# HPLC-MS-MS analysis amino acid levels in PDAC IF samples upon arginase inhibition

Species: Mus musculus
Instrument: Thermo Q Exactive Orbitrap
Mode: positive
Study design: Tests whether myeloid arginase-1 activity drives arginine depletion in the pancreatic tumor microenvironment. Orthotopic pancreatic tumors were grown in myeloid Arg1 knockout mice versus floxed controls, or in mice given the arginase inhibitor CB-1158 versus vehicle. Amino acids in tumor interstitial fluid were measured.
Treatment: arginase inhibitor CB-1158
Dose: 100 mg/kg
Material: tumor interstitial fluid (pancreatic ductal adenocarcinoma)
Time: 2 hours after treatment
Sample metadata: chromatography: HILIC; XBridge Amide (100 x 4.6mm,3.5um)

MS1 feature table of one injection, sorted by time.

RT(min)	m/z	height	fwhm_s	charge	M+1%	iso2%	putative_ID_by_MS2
9.51	82.0262	1.1e6	59	-	-	-
9.53	64.0158	7.5e7	11	1	2	-
9.53	270.0013	2.1e7	51	1	17	1
9.53	269.0131	1.7e6	20	-	-	-
9.53	90.9765	1.4e6	55	-	-	-
9.53	186.9836	1.0e6	42	-	-	-
9.53	268.9784	9.1e5	48	-	-	-
9.56	186.9918	6.4e6	23	-	-	-
9.56	83.0602	3.7e6	20	-	-	-
9.58	228.0215	3.9e6	51	1	8	-
9.58	186.9861	2.4e6	46	-	-	-
9.63	186.9950	3.3e8	55	1	4	1
9.63	268.9979	3.1e8	51	-	-	-
9.63	351.0005	1.3e8	51	-	-	-
9.63	433.0035	8.0e7	49	1	11	-
9.63	146.0186	4.6e7	58	-	-	-
9.63	128.9533	5.3e6	24	-	-	-
9.63	105.9954	5.0e6	56	-	-	-
9.63	165.0132	3.0e6	58	-	-	-
9.63	353.0050	2.3e6	49	1	11	-
9.63	172.9795	2.2e6	52	-	-	-
9.63	104.9959	1.6e6	59	-	-	-
9.70	64.0159	6.6e7	6	-	-	-
9.72	104.9921	2.1e8	10	-	-	-
9.72	83.0602	3.4e6	17	-	-	-
9.77	64.0159	6.2e7	10	-	-	-
9.79	187.0019	1.5e6	45	-	-	-
9.86	64.0159	6.0e7	8	-	-	-
9.88	64.0159	5.8e7	6	-	-	-
9.93	64.0159	6.6e7	13	-	-	-
9.93	135.0026	4.5e6	29	-	-	-
9.93	104.9965	1.5e6	7	-	-	-
9.93	106.9963	9.4e5	58	-	-	-
10.09	104.9921	1.8e8	11	-	-	-
10.09	64.0159	5.3e7	6	-	-	-
10.09	186.9871	1.9e6	24	-	-	-
10.09	62.9818	1.3e6	13	-	-	-
10.14	64.0159	5.3e7	10	-	-	-
10.19	128.9533	1.8e7	23	-	-	-
10.19	226.9874	1.1e7	25	1	4	-
10.19	292.9590	9.6e6	25	1	5	1
10.19	374.9617	4.9e6	31	1	8	2
10.19	456.9648	1.9e6	31	1	10	-
10.19	270.9771	1.3e6	24	-	-	-
10.21	308.9328	1.5e6	17	1	5	8
10.24	83.0602	4.5e6	27	-	-	-
10.24	79.9896	2.2e6	19	-	-	-
10.24	242.9613	1.7e6	17	1	5	4
10.24	106.9713	1.2e6	21	-	-	-
10.24	250.9487	1.1e6	11	-	-	-
10.24	164.9298	1.1e6	34	-	-	-
10.26	62.9819	1.9e6	16	-	-	-
10.26	207.9718	1.4e6	24	-	-	-
10.26	104.1069	1.2e6	9	-	-	-
10.28	146.1649	4.7e6	6	-	-	-
10.28	144.9272	3.9e6	19	1	1	6
10.28	185.9900	2.5e6	23	-	-	-
10.28	142.9479	1.2e6	29	-	-	-
10.28	126.1024	8.4e5	9	-	-	-
10.31	78.9556	1.0e6	32	-	-	-
10.36	112.0867	1.5e7	10	1	6	-
10.38	83.0602	4.4e6	9	-	-	-
10.38	164.0080	2.6e6	37	-	-	-
10.38	104.1069	1.3e6	53	-	-	-
10.38	222.0046	1.2e6	66	-	-	-
10.43	142.0262	6.7e6	60	1	2	-
10.45	114.0661	3.0e6	96	1	4	-
10.45	129.1021	1.3e6	18	1	6	-
10.56	83.0603	4.3e6	27	-	-	-
10.73	206.0549	5.4e6	56	1	5	1
10.96	222.0288	2.3e6	64	1	5	-
10.96	90.0549	2.1e6	15	-	-	-
11.11	184.0730	2.7e7	65	1	5	1	C5H15NO4P+
11.19	90.0549	2.0e6	8	-	-	-
11.49	90.0549	2.0e6	6	-	-	-
11.67	75.0755	2.0e6	6	-	-	-
11.69	203.1499	8.6e6	15	1	7	-	C8H19N4O2+
11.69	115.0865	9.0e5	7	-	-	-
11.77	118.0861	2.4e6	7	-	-	-
11.77	105.0422	1.8e6	21	-	-	-
11.79	83.0602	4.5e6	69	-	-	-
11.79	90.0548	2.1e6	21	-	-	-
11.79	140.1134	1.3e6	35	-	-	-
11.79	60.0445	9.1e5	6	-	-	-
11.82	116.0704	5.9e6	31	1	5	-	C5H10NO2+
11.82	140.1017	1.3e6	12	-	-	-
11.84	122.0844	6.9e7	32	-	-	-
11.84	133.0970	1.4e7	34	1	5	-
11.84	121.0810	2.3e6	21	-	-	-
11.84	139.1107	2.0e6	31	1	18	16
11.84	279.2080	1.3e6	22	-	-	-
11.84	189.1341	1.1e6	24	1	7	-
11.84	178.0635	9.2e5	25	-	-	-
11.94	140.1077	2.0e8	34	-	-	-
11.94	139.1046	7.1e6	32	-	-	-
11.94	115.0864	1.6e6	16	1	7	-
11.94	121.0940	8.8e5	37	-	-	-
11.96	122.0968	2.6e7	43	-	-	-
11.96	140.1121	1.5e6	10	-	-	-
11.99	75.0755	5.0e6	19	-	-	-
11.99	246.1807	3.7e6	23	1	10	1
11.99	191.1385	1.1e6	28	1	9	-
12.06	121.0810	1.8e6	19	-	-	-
12.08	75.0755	4.7e6	19	-	-	-
12.08	114.0661	2.7e6	15	-	-	-
12.08	90.0548	2.2e6	19	-	-	-
12.11	83.0602	3.9e6	6	-	-	-
12.11	357.2486	1.3e6	22	1	18	-
12.11	60.0445	9.2e5	20	-	-	-
12.13	155.1266	1.5e7	13	-	-	-
12.13	137.1034	2.1e6	13	-	-	-
12.18	185.1268	4.4e7	31	-	-	-
12.18	175.1187	1.7e7	31	1	6	-	Arginine, C6H14N4O2 [M+H]+
12.18	130.0861	7.1e6	34	1	5	-	C6H12NO2+
12.21	147.1125	2.6e7	31	1	7	-
12.21	155.1266	1.5e7	18	-	-	-
12.21	189.1593	9.4e6	26	1	10	-
12.21	161.1281	3.5e6	28	1	8	-
12.21	184.1235	2.0e6	31	-	-	-
12.21	154.1233	9.2e5	29	-	-	-
12.30	83.0602	3.8e6	28	-	-	-
12.30	114.0661	2.5e6	139	-	-	-
12.30	90.0548	2.1e6	48	-	-	-
12.55	123.0551	9.2e5	93	-	-	-
12.73	122.0843	9.6e6	15	-	-	-
12.73	122.0971	8.4e6	41	-	-	-
13.08	83.0603	3.4e6	6	-	-	-
13.56	83.0603	4.3e6	9	-	-	-
13.56	81.0447	1.0e6	64	-	-	-
14.09	83.0603	4.8e6	17	-	-	-
14.27	118.0861	1.6e6	46	-	-	-	C5H12NO2+
14.37	60.0446	1.2e6	136	-	-	-
14.53	203.2227	2.4e6	17	1	10	-	Spermine, C10H26N4 [M+H]+
14.55	118.0861	1.5e6	20	-	-	-	C5H12NO2+
14.60	60.0446	1.4e6	17	-	-	-
14.65	74.0964	8.8e5	20	-	-	-
14.78	83.0603	5.5e6	38	-	-	-
